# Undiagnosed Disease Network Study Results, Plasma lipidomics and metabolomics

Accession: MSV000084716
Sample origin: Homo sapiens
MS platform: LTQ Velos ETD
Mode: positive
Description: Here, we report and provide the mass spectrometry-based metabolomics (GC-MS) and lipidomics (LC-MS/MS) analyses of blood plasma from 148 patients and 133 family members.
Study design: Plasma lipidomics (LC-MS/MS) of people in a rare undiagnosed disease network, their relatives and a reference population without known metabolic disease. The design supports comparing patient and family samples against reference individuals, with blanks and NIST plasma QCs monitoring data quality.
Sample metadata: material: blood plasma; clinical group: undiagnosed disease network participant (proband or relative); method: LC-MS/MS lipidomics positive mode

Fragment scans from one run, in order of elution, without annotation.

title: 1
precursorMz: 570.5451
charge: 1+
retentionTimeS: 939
120.9992:4,123.0468:4,135.0264:9,137.0567:5,
149.0752:5,151.1041:3,158.1823:3,163.0916:3,
207.1743:4,225.1508:43,254.2685:21,271.3139:6,
272.2764:100,328.3354:14,496.5305:12
END

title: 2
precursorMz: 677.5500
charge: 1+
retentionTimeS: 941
184.0732:100,185.0767:28,186.0774:13
END

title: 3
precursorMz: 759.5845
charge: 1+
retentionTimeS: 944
184.0346:72,281.1581:14,281.9858:15,283.1538:15,
483.2787:11,504.2901:17,511.2611:12,570.6056:33,
571.3891:13,572.5057:17,573.6085:15,574.5820:11,
618.9201:22,629.3904:20,635.4576:50,636.6941:12,
638.4240:21,671.6597:18,683.4730:16,697.8748:17,
698.8231:24,699.5696:97,700.5567:79,701.5806:100,
729.6491:29,740.5629:24,741.5430:87,742.5959:52
END

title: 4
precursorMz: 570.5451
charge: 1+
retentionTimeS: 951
121.0179:5,123.0471:5,135.0322:9,137.1281:4,
149.0208:6,153.1365:4,172.1786:4,207.1758:5,
225.1564:47,254.2780:19,271.3197:6,272.3155:100,
328.3545:14,371.2662:5,478.4265:3,496.5846:12,
552.4354:5,553.4073:17
END

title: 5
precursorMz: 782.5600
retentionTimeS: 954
183.9717:100,184.9538:24,186.0563:8,697.6000:24,
723.5280:3,724.5485:4
END

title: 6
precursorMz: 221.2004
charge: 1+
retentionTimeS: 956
111.0896:4,113.1424:10,123.1145:4,125.1052:10,
133.1530:5,136.0623:8,137.1471:10,147.0855:4,
161.0431:13,164.9698:8,175.1796:26,175.8620:3,
179.0527:12,189.0284:5,193.1339:5,203.1291:100
END

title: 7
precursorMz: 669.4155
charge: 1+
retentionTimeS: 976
283.3055:4,311.3307:9,335.1274:5,367.2331:5,
397.3725:6,425.1518:5,437.3026:5,453.2589:6,
469.4391:5,483.4403:22,497.3619:5,511.4316:4,
537.6194:7,539.1826:11,569.2393:5,581.3069:11,
595.3098:6,597.4371:5,609.3770:23,610.7770:6,
611.4378:100,625.3859:4,633.4660:4,638.3235:5,
639.2953:6,651.5331:36,652.4109:6,660.7905:5
END

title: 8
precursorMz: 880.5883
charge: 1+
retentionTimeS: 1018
114.1557:4,146.9802:6,179.9629:4,184.0730:100,
192.0307:4,198.1710:4,201.7903:4,229.1824:4,
236.7873:4,285.0386:4,296.8214:4,502.3279:30,
526.3270:29,531.2261:4,576.2531:12,600.2480:12,
661.0367:5,697.5334:18,785.4344:5,793.4578:12,
820.5079:4,823.7227:4,844.5339:8
END

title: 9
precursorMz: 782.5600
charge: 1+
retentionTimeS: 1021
124.9997:5,184.0732:100,185.0766:24,186.0774:10
END

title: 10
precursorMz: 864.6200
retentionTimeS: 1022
524.3888:4,604.4113:11,608.3775:3,623.5417:5,
643.7419:10,667.7465:3,679.7391:8,681.4597:4,
779.5910:37,804.6829:13,805.6639:9,806.6304:100,
808.5933:3,828.7628:5,829.6750:3,846.7565:7,
847.7169:8
END

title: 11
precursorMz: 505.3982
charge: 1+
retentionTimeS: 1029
137.0158:5,249.1003:5,277.2417:6,290.8517:8,
309.1947:8,321.1740:9,329.3702:6,370.9466:5,
375.3139:10,391.2232:8,397.7944:6,403.2270:7,
417.3377:12,422.8864:8,429.3995:8,431.2733:8,
443.2509:5,445.3559:19,447.2464:30,459.9688:8,
469.5288:13,470.3342:8,486.5869:13,487.5307:100,
488.3194:40,496.2429:18,496.8773:97,497.4909:50
END

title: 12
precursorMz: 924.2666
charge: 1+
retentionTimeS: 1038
146.9824:6,149.0444:15,167.0543:4,221.0836:5,
223.0633:11,225.0423:12,266.9998:9,281.0510:29,
285.0092:37,299.0616:22,324.9838:4,341.0170:42,
355.0692:100,359.0278:39,371.1001:6,390.7056:3,
415.0291:4,429.0886:12,599.4985:4,621.4825:17,
629.3231:3,637.5040:3,643.4008:3,685.0690:4,
697.9590:3,745.4800:11,765.5287:4,814.0857:3
END

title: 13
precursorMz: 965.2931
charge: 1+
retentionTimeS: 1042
347.1520:6,348.0302:5,502.3419:13,629.5291:4,
723.5213:4,745.6222:4,752.4612:4,782.6049:53,
783.5903:6,804.5927:28,805.6432:12,806.6253:26,
807.6028:4,820.7247:6,822.3998:4,844.5903:5,
880.0098:8,880.6769:100,882.5536:14,883.5110:16,
884.7831:6,890.7825:7,905.5572:12,909.3597:5,
918.9927:4,922.2623:4,947.7896:44,948.6462:10
END

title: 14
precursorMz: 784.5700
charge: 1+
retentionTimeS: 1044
184.0150:100,185.0183:29,186.0079:10
END

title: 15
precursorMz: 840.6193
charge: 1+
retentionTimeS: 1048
227.2776:10,237.8646:17,459.4200:8,502.4541:30,
556.2477:43,558.2747:7,559.5151:6,560.2886:53,
573.3491:6,599.5873:36,629.5693:8,643.7785:5,
653.6360:6,654.7366:19,655.6295:100,657.5355:17,
739.6016:25,753.6641:6,755.6401:36,763.6666:5,
779.6605:5,780.7513:20,781.5583:77,782.6714:57,
804.5917:9,805.7259:12,808.6351:18,822.6814:19
END

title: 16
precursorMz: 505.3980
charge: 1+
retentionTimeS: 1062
251.2906:6,253.2522:6,266.2870:8,269.1267:9,
271.2843:6,283.2542:11,301.2073:8,344.2598:6,
403.1551:6,405.3360:6,415.0651:15,417.2716:7,
418.3093:7,420.3572:6,427.0477:6,431.2952:10,
445.2777:21,447.2791:15,449.4618:7,459.7081:7,
464.4486:7,469.3710:14,470.3029:6,480.9991:9,
487.4490:98,488.4579:40,496.8444:100,497.4911:48
END

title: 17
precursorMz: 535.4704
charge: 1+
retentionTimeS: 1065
111.0000:2,120.9642:10,122.9977:7,135.0047:13,
136.9963:5,139.0514:2,149.0171:5,151.1245:4,
152.9973:3,165.0695:2,179.0796:3,191.0865:16,
209.1019:59,235.1766:6,253.1573:39,265.2055:8,
461.4043:8,517.3954:5,527.0421:2,535.4658:100
END

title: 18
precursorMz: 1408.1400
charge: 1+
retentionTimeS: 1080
686.6991:3,703.7990:90,704.6615:100,705.5871:21,
717.6964:3,718.6936:4,886.2224:6,886.9987:59,
887.8063:65,888.7058:18
END

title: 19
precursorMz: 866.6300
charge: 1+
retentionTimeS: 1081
347.0934:4,523.5253:3,681.6078:6,807.5024:20,
808.6104:100,828.8063:6,848.6545:20
END

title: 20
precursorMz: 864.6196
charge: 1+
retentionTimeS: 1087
489.2404:3,520.4880:11,521.5599:13,522.4637:29,
539.5894:4,540.4568:6,679.6543:7,733.3953:22,
804.6772:10,805.6469:11,806.5854:97,846.6206:100,
847.4492:10,864.6101:8
END

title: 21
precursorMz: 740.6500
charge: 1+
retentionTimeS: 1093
184.0569:100,184.9872:20,721.7860:12,722.7200:5
END

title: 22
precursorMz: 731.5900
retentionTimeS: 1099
184.0028:100,184.9594:23,185.9795:6,682.1440:22,
712.6049:7,713.6485:8
END

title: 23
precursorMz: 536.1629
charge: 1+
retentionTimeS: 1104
147.0655:11,149.0447:59,167.0552:9,221.0841:15,
223.0634:11,225.0428:5,239.0948:5,281.0508:100,
299.0613:87,326.9654:13,341.0172:16,344.9761:24,
355.0695:3,359.0281:14,415.0363:51
END

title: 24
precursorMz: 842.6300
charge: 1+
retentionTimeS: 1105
124.9996:6,146.9816:22,184.0732:100,228.9151:4,
258.0801:4,282.0390:7,287.0482:4,313.2730:8,
450.3583:4,478.3265:12,495.0610:5,520.2561:4,
526.3272:13,528.0311:4,528.2437:5,599.4993:9,
621.4840:50,622.4704:6,624.2983:15,639.7999:4,
657.5745:6,741.7234:5,745.4901:12,761.4426:10,
776.2093:4,794.2210:5,804.5507:6,820.5155:12
END

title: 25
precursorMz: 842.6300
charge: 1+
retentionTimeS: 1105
184.0036:6,655.6928:8,656.7288:10,657.6988:72,
783.6409:19,784.6597:55,804.6190:100,805.6755:31,
824.6622:4
END

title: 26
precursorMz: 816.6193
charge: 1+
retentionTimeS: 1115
183.9425:11,631.5004:15,675.5497:13,757.5778:6,
758.5999:100,799.6437:3
END

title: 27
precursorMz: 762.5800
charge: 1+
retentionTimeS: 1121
124.9996:4,184.0732:100,185.0767:40,186.0774:36,
187.0810:6
END

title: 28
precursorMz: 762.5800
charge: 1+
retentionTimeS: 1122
184.0554:100,185.0721:46,186.0494:40,187.0014:10
END

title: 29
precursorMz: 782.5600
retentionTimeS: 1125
183.9874:64,598.5194:6,599.6148:15,722.5135:16,
723.5931:100
END

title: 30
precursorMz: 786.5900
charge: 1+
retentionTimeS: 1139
184.0727:100,185.0526:27,186.0517:10
END

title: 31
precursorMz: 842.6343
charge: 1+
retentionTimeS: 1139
146.9818:28,179.0582:3,184.0730:100,199.0313:4,
274.1342:4,434.8410:4,637.5179:14,659.4999:70,
728.5755:4,783.4977:10
END

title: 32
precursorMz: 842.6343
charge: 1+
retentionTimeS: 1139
184.0435:4,656.7367:3,657.7266:12,659.5607:12,
783.5288:100,784.6543:73
END

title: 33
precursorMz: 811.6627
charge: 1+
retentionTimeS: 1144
184.0371:100,184.9919:26,186.0688:10,753.6721:98,
794.4930:6
END

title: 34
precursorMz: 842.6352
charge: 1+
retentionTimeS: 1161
183.9805:15,550.3982:5,657.5800:12,701.6675:5,
782.7615:8,783.6912:40,784.6292:100
END

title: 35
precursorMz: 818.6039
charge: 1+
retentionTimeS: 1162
184.0259:100,635.5605:12,759.5430:73
END

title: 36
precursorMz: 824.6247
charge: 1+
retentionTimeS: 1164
162.9552:10,164.9533:5,184.0733:100,185.0769:14,
186.0774:5,198.0892:14,765.4739:5
END

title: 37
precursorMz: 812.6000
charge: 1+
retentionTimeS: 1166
183.9808:100,184.9780:27,185.9884:10
END

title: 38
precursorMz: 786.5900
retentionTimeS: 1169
184.0364:100,185.0343:26,186.0032:10,743.4886:7,
786.5943:4
END

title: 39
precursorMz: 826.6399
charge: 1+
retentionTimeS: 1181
124.9998:6,159.1647:5,184.0730:100,185.0762:9,
218.0585:21,232.8584:5,279.1462:13,331.1812:5,
670.1313:5,712.6215:4
END

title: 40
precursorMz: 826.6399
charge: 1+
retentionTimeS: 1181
184.0674:21,218.0818:21,279.1966:28,280.2251:13,
462.4549:28,464.4160:22,492.3611:9,540.6016:8,
564.2639:9,570.5467:20,586.6181:16,603.6392:36,
641.6759:34,642.5201:7,643.4753:9,650.5574:9,
669.5090:8,764.5347:18,765.6858:9,766.7037:29,
767.5612:100,768.6025:88,794.7320:9,796.7692:20,
807.9902:7,809.1169:17,809.7948:8,820.2517:16
END

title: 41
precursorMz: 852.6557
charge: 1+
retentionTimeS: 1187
138.8577:6,141.9893:6,146.9818:15,184.0729:100,
185.0760:9,199.8812:6,211.9986:5,220.0722:6,
239.2740:6,243.0451:5,264.7476:6,279.1459:40,
280.1495:9,321.2358:5,341.8839:5,347.8069:5,
351.9795:5,443.7747:6,454.3795:7,465.0936:7,
485.9900:8,490.3639:10,532.0726:6,611.5060:11,
668.5732:7,669.4626:6,669.5976:33,808.2647:5
END

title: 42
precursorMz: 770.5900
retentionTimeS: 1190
183.9961:100,185.0095:23,186.0019:7,503.4082:4
END

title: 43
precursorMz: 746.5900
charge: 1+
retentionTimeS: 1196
184.0145:100,184.9713:20,605.5422:3,703.5117:21
END

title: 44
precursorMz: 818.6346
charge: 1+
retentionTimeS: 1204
184.0230:19,677.8121:3,758.8976:4,759.6639:33,
760.6668:100
END

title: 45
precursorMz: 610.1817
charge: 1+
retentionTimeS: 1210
147.0656:3,149.0448:19,221.0842:33,239.0948:12,
266.9988:10,281.0509:20,285.0094:31,299.0615:18,
344.9764:5,355.0696:100,400.9842:18,415.0363:11,
418.9946:6
END

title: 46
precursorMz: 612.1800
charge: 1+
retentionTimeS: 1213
149.0447:21,151.0416:4,221.0841:33,222.0845:10,
223.0806:15,239.0948:12,240.0945:4,241.0914:5,
266.9985:8,268.9954:5,281.0508:13,282.0510:7,
283.0479:13,285.0093:23,286.0097:8,287.0063:16,
299.0613:14,300.0616:6,301.0591:11,346.9740:5,
355.0698:61,356.0702:37,357.0671:100,400.9826:5,
401.9846:5,402.9820:16,417.0342:13,420.9927:8
END

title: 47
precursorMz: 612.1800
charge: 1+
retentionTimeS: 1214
221.0726:4,281.0898:4,283.0936:3,355.1057:54,
356.1183:38,357.0909:100,371.1261:3,373.1161:5,
579.1942:7,595.0533:4
END

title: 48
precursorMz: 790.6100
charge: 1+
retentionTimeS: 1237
124.9996:4,184.0731:100,185.0767:43,186.0774:43,
187.0811:10
END

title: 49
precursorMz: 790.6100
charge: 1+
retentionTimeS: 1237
184.0122:100,185.0147:45,186.0157:48,186.9968:9
END

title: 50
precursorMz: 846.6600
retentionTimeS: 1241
184.0207:51,661.8596:6,663.6033:4,787.6899:26,
788.7690:39,808.6789:100,809.7333:16,828.9708:3
END

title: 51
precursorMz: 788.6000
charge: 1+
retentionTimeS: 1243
184.0778:100,185.0732:28,186.0546:11
END
